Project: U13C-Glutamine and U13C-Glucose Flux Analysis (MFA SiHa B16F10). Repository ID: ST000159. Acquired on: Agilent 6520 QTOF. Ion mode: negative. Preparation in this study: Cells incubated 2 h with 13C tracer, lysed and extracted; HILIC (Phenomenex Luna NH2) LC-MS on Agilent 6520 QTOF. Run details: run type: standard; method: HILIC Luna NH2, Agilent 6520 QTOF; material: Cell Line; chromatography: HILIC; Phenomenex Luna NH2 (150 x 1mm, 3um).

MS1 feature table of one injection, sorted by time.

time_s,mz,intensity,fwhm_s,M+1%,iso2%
242,157.124,1.6e3,74,-,-
242,171.139,1.1e3,30,-,-
243,353.139,1.8e3,46,32,-
243,313.040,1.7e3,10,-,-
243,465.159,1.6e3,7,-,-
243,262.074,1.0e3,22,-,-
244,367.241,1.3e3,9,-,-
244,210.933,1.2e3,52,-,-
244,235.183,1.1e3,109,-,-
244,287.098,1.0e3,10,-,-
245,248.046,1.6e3,103,-,-
245,257.074,1.3e3,5,-,-
246,312.986,2.0e3,7,-,-
246,274.054,1.8e3,53,-,-
246,273.099,1.3e3,50,-,-
246,263.105,1.3e3,19,-,-
247,301.217,1.7e3,15,29,-
247,429.126,1.5e3,58,-,-
247,377.267,1.5e3,10,-,-
247,313.036,1.4e3,15,-,-
247,393.291,1.1e3,75,-,-
249,194.909,1.7e3,11,-,-
249,467.308,1.6e3,22,-,-
249,349.078,1.4e3,79,-,-
250,186.975,1.2e3,38,-,-
251,253.218,2.4e3,19,-,-
252,367.358,1.7e3,33,30,-
253,263.052,1.2e3,8,-,-
254,377.273,1.2e3,48,-,-
255,443.133,1.8e3,33,-,-
255,246.048,1.1e3,11,-,-
256,194.912,1.8e3,7,-,-
256,465.157,1.5e3,6,-,-
256,257.240,1.5e3,7,-,-
256,234.081,1.4e3,166,-,-
257,297.247,1.5e3,19,-,-
258,293.892,1.2e3,60,-,-
259,409.227,1.3e3,12,-,-
260,274.054,2.0e3,30,-,-
261,319.143,1.2e3,31,-,-
262,220.065,1.5e3,46,-,-
264,330.996,1.6e3,107,-,-
265,290.066,1.7e3,9,-,-
266,257.077,1.6e3,17,-,-
266,353.142,1.3e3,7,-,-
266,233.052,1.2e3,7,-,-
267,233.048,1.6e3,32,-,-
267,228.208,1.1e3,11,-,-
267,370.870,1.1e3,15,-,-
268,258.925,1.3e3,18,-,-
268,276.097,1.2e3,24,-,-
268,210.935,1.0e3,6,-,-
269,409.220,1.8e3,13,-,-
269,351.098,1.4e3,49,-,-
269,194.058,1.1e3,21,-,-
270,443.127,1.6e3,12,-,-
270,356.999,1.2e3,13,-,-
271,220.068,1.4e3,11,-,-
272,194.909,2.1e3,17,-,-
272,157.125,1.4e3,25,-,-
273,465.166,1.6e3,11,43,-
273,353.136,1.4e3,7,-,-
274,409.226,1.5e3,8,-,-
274,263.105,1.3e3,19,-,-
275,286.048,9.7e2,10,-,-
276,318.150,1.4e3,49,-,-
276,120.037,1.1e3,25,-,-
277,202.055,2.0e3,65,-,-
278,225.081,2.0e3,144,-,-
278,262.075,1.0e3,15,-,-
279,196.996,1.5e3,58,-,-
279,194.907,1.5e3,6,-,-
279,331.000,1.4e3,15,-,-
280,257.075,1.6e3,13,-,-
280,367.246,1.5e3,16,35,-
280,304.065,1.4e3,98,-,-
280,212.078,1.1e3,30,-,-
281,395.190,1.7e3,22,-,-
281,442.141,1.1e3,45,-,-
282,443.131,1.7e3,69,-,-
282,353.142,1.6e3,10,-,-
282,390.966,1.2e3,27,-,-
282,273.096,1.1e3,12,-,-
282,366.159,9.7e2,39,-,-
283,277.123,1.5e3,16,-,-
283,297.244,1.2e3,14,-,-
285,345.014,1.9e3,228,-,-
286,290.062,1.7e3,23,-,-
286,263.047,1.5e3,11,-,-
286,318.148,1.4e3,40,-,-
286,288.910,1.0e3,71,-,-
287,370.869,1.3e3,88,-,-
288,465.169,2.0e3,11,-,-
288,409.234,1.6e3,30,-,-
288,248.046,1.5e3,51,-,-
290,274.054,2.2e3,77,-,-
291,327.029,1.8e3,46,-,-
291,301.222,1.2e3,9,-,-
291,195.040,1.1e3,48,-,-
292,220.066,1.7e3,44,-,-
293,120.034,1.0e3,9,-,-
293,326.031,9.6e2,8,-,-
295,263.050,1.5e3,7,-,-
295,599.235,1.2e3,95,-,-
295,293.891,1.1e3,32,-,-
296,157.125,1.5e3,32,-,-
297,367.243,1.4e3,65,-,-
297,194.056,1.1e3,10,-,-
298,210.933,1.4e3,110,-,-
298,339.035,1.3e3,99,-,-
298,263.104,1.2e3,13,-,-
298,377.270,1.1e3,7,-,-
298,727.994,1.1e3,45,-,-
299,345.090,2.3e3,78,-,-
299,195.037,1.2e3,15,-,-
299,234.924,1.1e3,85,-,-
300,276.093,1.2e3,8,-,-
300,404.985,1.0e3,88,-,-
302,257.078,1.5e3,12,-,-
304,329.095,9.9e2,11,-,-
306,345.093,2.4e3,9,-,-
306,194.909,1.7e3,20,-,-
307,334.145,2.2e3,120,-,-
307,233.047,1.8e3,20,-,-
307,347.095,9.8e2,12,-,-
308,257.072,1.5e3,13,-,-
309,880.023,1.2e3,109,-,-
310,263.103,1.3e3,6,-,-
310,233.926,1.2e3,127,-,-
310,365.111,1.1e3,27,-,-
310,262.073,1.0e3,10,-,-
311,349.080,1.2e3,24,-,-
313,330.997,1.5e3,60,-,-
315,263.048,1.4e3,9,-,-
316,171.140,2.0e3,24,-,-
316,194.059,1.2e3,27,-,-
318,351.098,1.3e3,51,-,-
318,156.947,1.3e3,35,-,-
319,286.912,2.0e3,82,-,-
319,293.892,1.2e3,30,-,-
320,277.122,1.3e3,15,-,-
320,195.038,1.1e3,18,-,-
321,196.994,1.1e3,8,-,-
322,465.162,1.9e3,16,-,-
322,120.037,1.2e3,14,-,-
322,262.077,1.0e3,11,-,-
323,212.078,1.3e3,26,-,-
323,120.033,1.2e3,9,-,-
323,186.974,1.2e3,56,-,-
324,290.061,1.7e3,11,-,-
326,258.923,1.4e3,120,-,-
326,409.230,1.3e3,14,-,-
326,349.076,1.1e3,17,-,-
327,171.140,1.4e3,29,-,-
327,339.039,1.1e3,6,-,-
328,409.241,1.2e3,12,-,-
328,366.150,1.0e3,15,-,-
329,286.048,1.0e3,45,-,-
330,465.171,1.8e3,9,-,-
330,599.243,1.1e3,11,-,-
331,318.151,1.4e3,25,-,-
331,262.073,1.3e3,56,-,-
331,389.116,1.1e3,7,-,-
333,310.903,1.9e3,114,-,-
333,406.161,1.6e3,43,-,-
333,319.141,1.1e3,41,-,-
334,225.080,1.4e3,15,-,-
336,248.046,1.5e3,55,-,-
336,345.017,1.3e3,18,-,-
337,356.996,1.2e3,42,-,-
337,276.101,1.0e3,7,-,-
338,196.997,1.2e3,16,-,-
338,519.115,9.7e2,40,-,-
339,290.064,1.8e3,54,-,-
340,390.967,1.3e3,34,-,-
340,352.856,1.2e3,13,-,-
342,443.129,1.7e3,21,-,-
342,235.180,9.7e2,10,-,-
344,367.245,1.5e3,42,32,-
344,406.166,1.3e3,8,-,-
345,352.859,1.2e3,46,-,-
346,327.027,1.8e3,19,-,-
346,194.058,1.2e3,68,-,-
348,389.312,1.9e3,15,-,-
348,263.049,1.5e3,16,-,-
348,349.077,1.2e3,11,-,-
350,409.242,1.2e3,8,-,-
350,318.153,1.1e3,8,-,-
350,212.078,1.1e3,41,-,-
353,599.232,9.9e2,29,-,-
354,465.160,1.7e3,13,-,-
354,367.241,1.5e3,20,-,-
355,377.277,1.2e3,12,-,-
355,377.187,1.2e3,15,-,-
355,293.895,1.0e3,11,-,-
356,194.909,1.8e3,30,-,-
356,318.149,1.6e3,18,-,-
356,349.082,1.4e3,37,-,-
357,290.063,1.9e3,42,-,-
357,349.075,1.3e3,12,-,-
357,390.971,1.0e3,5,-,-
358,257.075,1.6e3,36,25,-
358,157.128,1.4e3,12,-,-
358,186.975,1.3e3,73,-,-
358,273.102,1.0e3,14,-,-
359,351.100,1.2e3,25,-,-
360,120.037,1.0e3,22,-,-
362,286.912,2.0e3,38,-,-
362,220.066,1.7e3,67,-,-
363,233.046,1.5e3,18,-,-
363,288.070,1.5e3,152,-,-
364,261.058,2.4e3,172,-,-
364,442.138,1.3e3,46,-,-
365,880.022,1.1e3,90,-,-
366,409.239,1.4e3,18,-,-
367,194.912,1.7e3,5,-,-
367,318.151,1.3e3,25,-,-
367,234.081,1.2e3,27,-,-
368,258.921,1.3e3,9,-,-
369,334.144,2.3e3,49,-,-
369,304.066,1.3e3,38,-,-
370,351.095,1.4e3,14,-,-
371,233.925,1.1e3,37,-,-
373,257.076,1.4e3,16,-,-
374,327.028,1.9e3,18,-,-
374,263.049,1.5e3,7,-,-
374,377.273,1.4e3,155,-,-
374,318.148,1.2e3,9,-,-
375,443.131,1.8e3,21,-,-
376,367.242,1.4e3,31,-,-
376,293.118,1.1e3,5,-,-
377,339.035,1.2e3,33,-,-
377,319.145,1.0e3,23,-,-
378,208.936,2.4e3,51,-,-
378,289.119,1.4e3,9,-,-
378,276.102,1.3e3,25,-,-
379,330.998,1.2e3,29,-,-
379,329.094,1.1e3,47,-,-
380,291.102,2.3e3,38,-,-
380,209.070,2.1e3,39,-,-
380,195.038,9.8e2,21,-,-
381,356.997,1.3e3,84,-,-
381,258.921,1.1e3,18,-,-
381,194.055,9.8e2,12,-,-
382,225.082,1.7e3,87,-,-
382,273.096,1.2e3,9,-,-
383,194.907,1.6e3,10,-,-
383,442.141,1.3e3,24,-,-
386,406.163,1.8e3,91,-,-
386,277.121,1.3e3,39,-,-
386,443.124,9.9e2,11,-,-
388,274.058,1.6e3,7,-,-
388,331.001,1.3e3,7,-,-
388,335.143,9.9e2,8,-,-
390,351.099,1.3e3,11,-,-
390,352.857,1.2e3,22,-,-
392,253.072,1.1e3,30,-,-
392,294.891,9.7e2,44,-,-
393,334.144,2.1e3,40,-,-
393,390.968,1.1e3,35,35,-
393,361.183,1.0e3,17,-,-
394,465.167,1.7e3,4,-,-
394,120.036,1.1e3,18,-,-
394,1041.047,1.0e3,11,-,-
395,61.991,1.9e3,33,-,-
395,349.082,1.2e3,17,-,-
397,443.128,1.0e3,10,-,-
397,293.895,1.0e3,7,-,-
398,465.159,1.4e3,5,-,-
401,212.079,1.0e3,74,-,-
402,195.034,1.2e3,7,-,-
403,194.909,1.4e3,8,-,-
405,263.107,1.3e3,18,-,-
405,258.923,1.2e3,40,-,-
407,318.149,1.6e3,43,-,-
407,277.116,1.3e3,14,-,-
407,352.863,1.0e3,6,-,-
407,171.143,9.6e2,8,-,-
408,409.239,1.3e3,15,-,-
408,442.140,1.1e3,19,-,-
408,248.048,1.0e3,6,-,-
410,404.985,9.9e2,19,-,-
411,257.073,1.7e3,38,-,-
412,263.104,1.2e3,17,-,-
412,443.136,1.1e3,8,-,-
413,273.099,1.3e3,27,-,-
414,465.161,1.6e3,18,-,-
414,196.996,1.4e3,71,-,-
414,393.289,1.1e3,34,-,-
415,194.937,1.3e3,19,-,-
416,205.057,1.1e3,40,-,-
417,443.127,1.4e3,10,-,-
417,248.049,1.1e3,13,-,-
417,319.140,1.1e3,38,-,-
418,234.081,1.3e3,61,-,-
419,277.120,1.3e3,15,-,-
419,349.082,1.3e3,20,-,-
419,352.859,1.2e3,28,-,-
420,352.856,1.1e3,10,-,-
421,312.987,2.3e3,16,-,-
421,194.055,1.2e3,9,-,-
421,349.076,1.1e3,24,-,-
423,157.123,1.5e3,18,-,-
424,287.101,1.2e3,11,-,-
424,286.049,9.9e2,17,-,-
429,286.102,1.8e3,16,-,-
430,286.106,1.9e3,14,-,-
430,225.082,1.7e3,123,-,-
430,157.125,1.4e3,64,-,-
431,290.064,1.8e3,40,-,-
434,192.074,1.3e3,9,-,-
435,233.048,2.0e3,41,-,-
436,120.037,1.1e3,21,-,-
437,248.043,1.6e3,14,-,-
437,304.065,1.4e3,19,-,-
437,390.966,1.3e3,98,-,-
438,465.161,1.5e3,18,-,-
438,404.986,9.9e2,15,-,-
439,257.073,1.7e3,9,-,-
439,339.038,1.0e3,28,-,-
439,335.137,1.0e3,4,-,-
441,290.061,1.8e3,19,-,-
442,442.138,1.3e3,37,-,-
442,356.993,1.1e3,8,-,-
442,348.155,1.1e3,38,-,-
443,331.000,1.2e3,11,-,-
445,248.047,1.4e3,12,-,-
445,194.058,1.2e3,46,-,-
447,272.100,2.4e3,7,-,-
447,194.907,1.6e3,11,-,-
447,194.937,9.9e2,11,-,-
448,276.099,1.3e3,20,-,-
448,195.038,1.1e3,32,-,-
450,233.050,1.9e3,19,-,-
451,286.105,2.0e3,8,-,-
452,393.292,1.0e3,69,-,-
453,192.071,1.6e3,63,-,-
453,225.079,1.6e3,8,-,-
453,409.233,1.5e3,16,-,-
453,443.129,1.5e3,120,-,-
453,257.074,1.4e3,10,-,-
454,212.077,9.6e2,18,-,-
455,155.948,1.8e3,106,-,-
456,186.975,1.3e3,71,-,-
457,290.064,1.9e3,37,-,-
459,356.995,1.7e3,70,-,-
459,465.164,1.6e3,10,-,-
461,349.080,1.4e3,78,-,-
462,293.893,1.1e3,98,-,-
463,339.034,1.2e3,23,-,-
463,347.098,1.1e3,15,-,-
465,345.092,2.2e3,45,-,-
465,234.081,1.4e3,20,-,-
466,409.230,1.3e3,13,-,-
467,352.859,1.5e3,26,-,-
468,419.196,9.7e2,46,-,-
469,406.161,1.7e3,47,-,-
470,277.124,1.3e3,8,-,-
471,312.989,2.4e3,135,-,-
471,220.066,1.8e3,107,-,-
471,345.017,1.7e3,22,-,-
472,265.150,2.5e3,52,-,-
472,120.034,9.7e2,32,-,-
473,351.097,1.4e3,147,-,-
473,337.901,9.8e2,21,-,-
474,273.100,1.3e3,45,-,-
474,294.891,1.0e3,23,-,-
475,353.139,1.9e3,110,-,-
475,233.925,1.1e3,62,-,-
476,310.903,2.1e3,131,-,-
476,194.914,1.9e3,6,-,-
476,330.997,1.7e3,99,-,-
476,406.166,1.6e3,15,-,-
476,339.037,1.3e3,55,-,-
476,352.862,1.2e3,6,-,-
476,243.182,1.2e3,13,-,-
476,319.144,1.1e3,12,-,-
477,286.103,2.1e3,54,-,-
477,248.047,1.4e3,23,-,-
477,404.985,1.0e3,73,-,-
478,396.867,1.1e3,75,-,-
479,352.857,1.5e3,14,-,-
480,327.029,1.6e3,40,-,-
480,365.111,1.2e3,65,-,-
482,257.075,1.5e3,30,-,-
482,258.923,1.3e3,85,-,-
482,210.932,1.1e3,12,-,-
482,288.911,1.0e3,59,-,-
482,377.186,9.7e2,46,-,-
483,156.947,1.4e3,167,-,-
485,209.070,2.5e3,123,-,-
485,1000.923,1.1e3,11,-,-
486,691.975,1.5e3,11,-,-
487,284.268,1.3e3,43,-,-
488,233.047,2.1e3,47,-,-
488,332.272,1.4e3,34,-,-
488,370.869,1.3e3,141,-,-
488,262.074,1.2e3,146,-,-
488,599.236,1.1e3,143,-,-
489,234.925,1.1e3,46,-,-
